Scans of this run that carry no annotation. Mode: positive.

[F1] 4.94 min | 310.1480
mz_values = np.array([168.085,175.073,196.120,198.089,208.116,211.082,211.100,211.114,223.071,224.108,225.121,228.104,231.001,232.117,235.106,237.166,250.127,251.091,253.139,253.149,280.169,282.178,282.188,290.153,292.163,292.173,293.170,293.189])
intensity_values = np.array([7,7,14,7,49,9,37,7,7,14,13,74,7,8,8,13,7,9,8,21,47,14,36,8,47,100,24,8])

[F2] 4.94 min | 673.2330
mz_values = np.array([497.215,498.217])
intensity_values = np.array([100,19])

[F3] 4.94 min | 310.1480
mz_values = np.array([169.108,184.075,191.101,194.109,196.113,200.106,211.096,224.110,227.071,227.114,228.101,229.100,232.118,237.101,237.137,238.107,249.155,250.166,253.138,280.173,282.184,282.200,283.184,290.153,290.165,292.170,293.168,293.187])
intensity_values = np.array([22,14,16,18,23,23,71,34,29,34,88,19,27,14,14,19,17,21,27,39,85,34,20,14,22,100,31,50])

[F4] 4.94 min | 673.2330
mz_values = np.array([497.213,498.218])
intensity_values = np.array([100,21])

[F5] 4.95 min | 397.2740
mz_values = np.array([72.083,145.099,147.083,149.024,149.096,151.077,163.074,165.090,173.140,194.190,199.123,227.185,245.185,272.212,273.178,273.192,290.215,344.260,345.265,345.279,361.285,362.260,362.287,363.266,379.296,380.200,380.262,380.301])
intensity_values = np.array([6,5,12,7,6,18,7,6,7,5,6,7,9,5,5,7,23,92,6,6,100,14,14,8,53,5,7,15])

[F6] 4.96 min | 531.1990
mz_values = np.array([89.058,89.064,131.072,133.082,133.087,133.098,177.112,203.059,239.158,266.129,288.683,307.158,351.152,351.167,369.167,369.188,370.166,370.183,387.234,394.793,402.770,442.730,444.298,491.165,509.798,513.374,514.228,526.014])
intensity_values = np.array([3,4,1,4,2,1,1,1,2,1,2,1,1,4,100,12,8,7,1,1,1,1,2,1,1,1,1,1])

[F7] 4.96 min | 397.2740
mz_values = np.array([72.082,117.071,123.116,145.103,147.077,151.075,163.075,163.081,164.109,171.120,178.100,201.134,245.189,255.172,273.186,290.210,291.219,308.227,344.259,345.254,345.268,361.289,362.263,362.278,362.294,363.273,379.297,380.311])
intensity_values = np.array([9,7,7,7,6,13,8,6,12,8,8,6,17,6,14,19,11,7,100,9,14,98,28,24,24,6,87,8])

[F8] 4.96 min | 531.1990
mz_values = np.array([80.055,89.060,99.081,133.081,133.090,134.096,187.128,192.092,252.898,263.142,318.257,327.211,351.157,369.169,369.199,370.174,403.106,408.275,411.214,421.193,432.269,450.133,475.218,479.163,490.104,491.259,497.196,511.196])
intensity_values = np.array([3,19,4,3,19,4,2,4,4,3,5,5,5,100,4,15,3,6,3,5,2,3,3,2,2,2,3,3])

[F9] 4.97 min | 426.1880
mz_values = np.array([72.079,114.092,144.113,149.108,178.129,182.158,204.109,206.122,218.113,218.123,228.168,233.173,235.151,251.186,254.147,264.202,266.061,267.143,277.127,279.196,285.148,297.099,339.277,356.226,385.151,385.173,408.231,409.236])
intensity_values = np.array([56,100,40,43,58,38,41,41,55,85,50,43,43,34,67,52,38,57,62,37,36,36,36,54,49,46,54,70])

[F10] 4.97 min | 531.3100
mz_values = np.array([89.062,99.082,133.086,142.133,165.100,175.095,177.108,184.100,195.127,217.139,227.146,245.083,274.115,283.180,369.167,370.170,371.164,380.251,385.163,388.163,431.258,444.308,448.266,471.226,495.343,507.799,509.242,515.215])
intensity_values = np.array([58,16,100,6,18,6,10,6,7,5,7,11,7,20,59,10,5,10,8,10,6,7,10,6,5,6,5,6])

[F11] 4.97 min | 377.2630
mz_values = np.array([72.086,100.115,114.092,114.100,126.098,145.066,155.128,157.061,173.101,182.165,196.170,196.180,211.114,213.201,225.164,243.189,248.215,254.180,260.164,271.154,304.769,326.270,337.139,337.147,337.212,360.256,360.268,360.285])
intensity_values = np.array([13,70,100,17,26,20,15,13,18,13,19,15,13,41,16,12,44,20,18,13,13,13,14,43,21,26,29,13])

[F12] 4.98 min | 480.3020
mz_values = np.array([114.088,114.095,196.182,260.152,279.203,279.711,285.713,294.712,295.722,317.169,335.747,336.247,342.736,351.258,351.732,351.751,352.723,360.263,394.201,407.795,408.276,408.297,408.774,408.787,409.270,409.290,416.309,416.799])
intensity_values = np.array([40,96,35,27,100,23,32,58,29,24,30,23,30,53,26,60,32,40,24,68,87,99,37,63,25,42,39,30])

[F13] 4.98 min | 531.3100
mz_values = np.array([89.061,89.067,111.051,133.086,133.094,138.138,143.104,177.108,177.120,195.120,207.063,208.138,239.151,251.158,285.224,303.126,312.185,360.158,366.154,369.157,369.177,404.227,427.322,431.234,451.298,468.321,487.827,514.251])
intensity_values = np.array([76,20,16,100,81,18,26,20,45,11,12,11,32,18,12,12,11,10,15,27,22,11,16,11,13,18,13,22])

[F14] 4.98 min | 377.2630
mz_values = np.array([98.096,100.114,112.123,114.093,115.104,132.100,192.103,192.181,196.169,206.059,213.196,215.106,220.199,225.164,240.231,243.173,248.208,248.222,256.736,271.176,282.256,283.245,337.142,337.196,342.243,359.235,360.175,377.260])
intensity_values = np.array([13,25,17,100,15,14,17,13,15,14,23,18,19,14,21,20,17,32,28,17,15,15,72,48,14,17,14,28])

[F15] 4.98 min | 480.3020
mz_values = np.array([100.117,112.115,114.089,136.083,210.153,279.189,279.209,286.200,295.193,295.208,302.689,341.266,343.734,346.232,351.242,351.256,351.734,351.748,352.250,394.198,399.788,405.237,407.788,408.285,408.777,408.792,461.364,472.303])
intensity_values = np.array([19,29,57,18,49,27,51,20,15,23,13,18,27,16,23,44,27,33,20,14,30,17,28,100,14,52,32,25])

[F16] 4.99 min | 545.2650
mz_values = np.array([89.065,98.992,99.083,103.040,103.046,133.085,133.094,147.064,177.112,217.133,220.198,228.185,289.176,296.240,342.240,348.080,360.248,360.758,385.221,407.277,407.789,451.809,458.075,463.292,471.746,484.167,523.758,536.853])
intensity_values = np.array([78,38,33,38,41,100,64,46,47,55,45,40,51,53,94,44,41,47,52,37,42,33,50,78,40,35,33,37])

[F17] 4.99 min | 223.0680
mz_values = np.array([91.053,95.091,97.967,97.974,111.049,113.942,115.060,117.071,128.063,137.029,137.962,145.067,147.011,165.017,165.066,165.077,167.088,178.080,180.090,181.091,190.078,207.077,207.105,208.085,208.100,208.115,209.094,209.120])
intensity_values = np.array([44,16,32,35,30,16,32,26,28,23,16,17,17,25,100,26,18,18,22,22,29,40,20,99,18,52,53,19])

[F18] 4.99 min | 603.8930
mz_values = np.array([74.059,97.024,114.092,199.154,213.200,227.181,255.127,347.244,380.184,409.159,424.334,436.869,450.816,452.319,452.672,464.104,482.369,482.873,503.235,515.321,521.335,545.300,563.891,569.148,575.662,586.805,587.257,587.293])
intensity_values = np.array([28,30,27,26,39,33,26,34,36,60,32,90,28,34,32,28,55,26,52,43,28,28,42,38,100,24,38,43])

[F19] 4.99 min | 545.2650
mz_values = np.array([89.062,91.040,104.037,133.087,163.099,177.108,191.998,207.067,228.175,279.175,353.170,380.151,408.181,418.225,420.103,421.201,421.297,448.223,449.734,466.387,480.384,481.307,483.296,488.374,499.257,542.819])
intensity_values = np.array([35,15,19,100,17,36,17,18,16,26,29,25,23,21,18,26,16,17,18,19,24,17,16,17,17,24])

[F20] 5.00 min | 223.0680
mz_values = np.array([93.076,97.965,97.974,106.067,107.085,131.091,142.051,142.060,147.010,156.090,165.071,166.071,166.078,174.028,179.085,180.089,190.085,193.074,193.108,195.077,195.112,208.087,208.099,208.114,208.125,209.103,209.120,221.097])
intensity_values = np.array([10,13,28,10,13,9,19,10,22,10,29,20,13,9,51,18,14,8,17,10,14,30,19,35,30,13,100,9])

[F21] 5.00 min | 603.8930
mz_values = np.array([113.118,114.092,130.050,133.091,173.088,203.089,218.098,239.178,271.176,340.261,346.208,362.679,369.273,424.507,432.302,436.152,443.044,448.654,469.761,481.949,484.104,504.317,505.224,522.847,558.120,586.287,587.258,595.836])
intensity_values = np.array([41,57,42,73,49,45,61,86,46,54,38,100,42,51,53,69,40,42,43,43,47,59,44,40,43,41,43,49])

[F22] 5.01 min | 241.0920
mz_values = np.array([93.074,141.070,142.081,155.091,156.094,157.122,159.026,165.066,165.081,166.075,167.093,179.081,179.087,181.088,183.081,183.090,184.083,184.093,190.080,195.108,198.104,200.076,208.095,209.080,210.071,213.127,223.113,224.121])
intensity_values = np.array([5,5,5,5,7,5,5,12,4,5,5,5,14,5,45,18,9,5,5,10,100,4,12,5,5,7,56,6])

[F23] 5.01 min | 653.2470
mz_values = np.array([114.090,144.117,211.110,212.116,229.124,230.130,244.205,279.174,279.189,280.180,297.186,298.211,315.195,316.185,316.199,316.215,340.258,396.322,410.297,413.350,510.396,523.388,581.945,587.321,635.494,636.472,636.510,653.243])
intensity_values = np.array([3,3,34,6,43,2,2,8,2,3,14,2,100,2,9,2,2,2,3,3,2,4,3,3,4,17,3,6])

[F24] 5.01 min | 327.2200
mz_values = np.array([100.110,112.109,112.116,114.091,143.124,155.130,164.157,170.151,172.133,187.051,196.168,197.105,201.138,201.997,207.084,208.139,213.197,228.102,230.228,233.098,240.114,241.087,246.161,258.116,299.168,300.168,310.186,327.219])
intensity_values = np.array([10,9,14,100,10,20,28,12,12,9,9,10,9,12,9,9,17,12,22,9,13,11,10,26,22,11,60,13])

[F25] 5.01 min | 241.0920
mz_values = np.array([128.072,141.070,141.096,143.087,145.096,153.037,157.109,165.068,171.117,171.130,179.094,180.099,183.083,184.086,185.106,189.075,195.082,195.118,198.105,199.112,208.085,208.099,209.085,212.086,213.097,213.124,223.112,223.121])
intensity_values = np.array([5,5,6,4,6,4,8,12,4,4,12,8,55,6,7,5,6,11,100,17,4,4,7,8,4,5,44,15])

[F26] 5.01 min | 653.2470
mz_values = np.array([86.034,210.907,211.113,212.113,229.124,230.131,265.167,279.178,297.187,298.187,315.196,315.220,316.198,316.211,329.164,340.255,413.343,453.345,509.399,522.414,526.434,619.465,631.937,635.227,635.589,636.467,636.491,637.475])
intensity_values = np.array([1,1,34,6,39,4,2,2,19,2,100,5,15,4,1,2,1,1,1,2,2,2,1,2,2,3,3,1])

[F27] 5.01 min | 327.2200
mz_values = np.array([93.073,100.115,110.063,114.086,114.094,114.099,115.101,126.094,145.113,155.132,162.058,166.128,196.170,197.102,199.180,209.166,220.121,223.114,227.174,240.102,240.114,240.181,245.138,246.116,249.149,281.154,310.174,327.224])
intensity_values = np.array([12,26,21,37,100,39,13,11,10,34,10,10,28,10,11,17,10,9,10,9,16,9,12,12,9,20,19,11])

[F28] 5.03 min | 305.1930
mz_values = np.array([96.041,96.046,114.052,123.053,123.084,123.098,141.068,150.129,178.122,178.132,179.123,188.109,189.014,193.080,204.138,205.132,205.142,206.123,207.103,208.125,223.147,223.167,223.180,224.152,260.130,270.166,270.185,288.171])
intensity_values = np.array([6,13,9,15,11,18,37,8,75,35,11,10,12,12,12,19,9,9,7,8,100,8,14,7,7,8,8,6])

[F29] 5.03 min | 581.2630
mz_values = np.array([114.089,207.068,227.038,227.191,275.132,323.241,331.124,337.225,340.756,361.094,395.126,447.715,450.108,453.338,453.358,457.015,462.230,509.883,510.394,510.889,516.885,518.881,522.063,537.329,539.433,558.883,573.408,573.429])
intensity_values = np.array([25,31,30,30,23,22,30,23,25,32,23,29,25,32,49,39,27,100,33,34,27,35,22,22,42,27,30,49])

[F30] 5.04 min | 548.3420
mz_values = np.array([81.073,89.063,133.088,143.107,167.091,177.112,187.134,210.160,221.137,239.132,293.194,311.168,323.195,331.754,341.259,371.153,372.172,376.202,379.129,396.217,443.297,487.691,492.283,507.281,530.743,531.331,531.355,548.344])
intensity_values = np.array([8,30,93,34,9,37,8,10,6,5,10,5,6,10,6,8,6,11,6,10,5,6,9,5,6,19,7,100])

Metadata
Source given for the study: cover crops
Preparation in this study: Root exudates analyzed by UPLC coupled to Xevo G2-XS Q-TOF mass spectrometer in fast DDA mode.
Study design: Root exudates of about 19 cover crop species were profiled by untapped LC-MS/MS in data-dependent acquisition mode. Each species has about three replicates, alongside pooled QC and blank samples. The design supports comparing exudate profiles between species.
Material: root exudate
Study: CoverCrop RootExudates LCMS/MS DDA
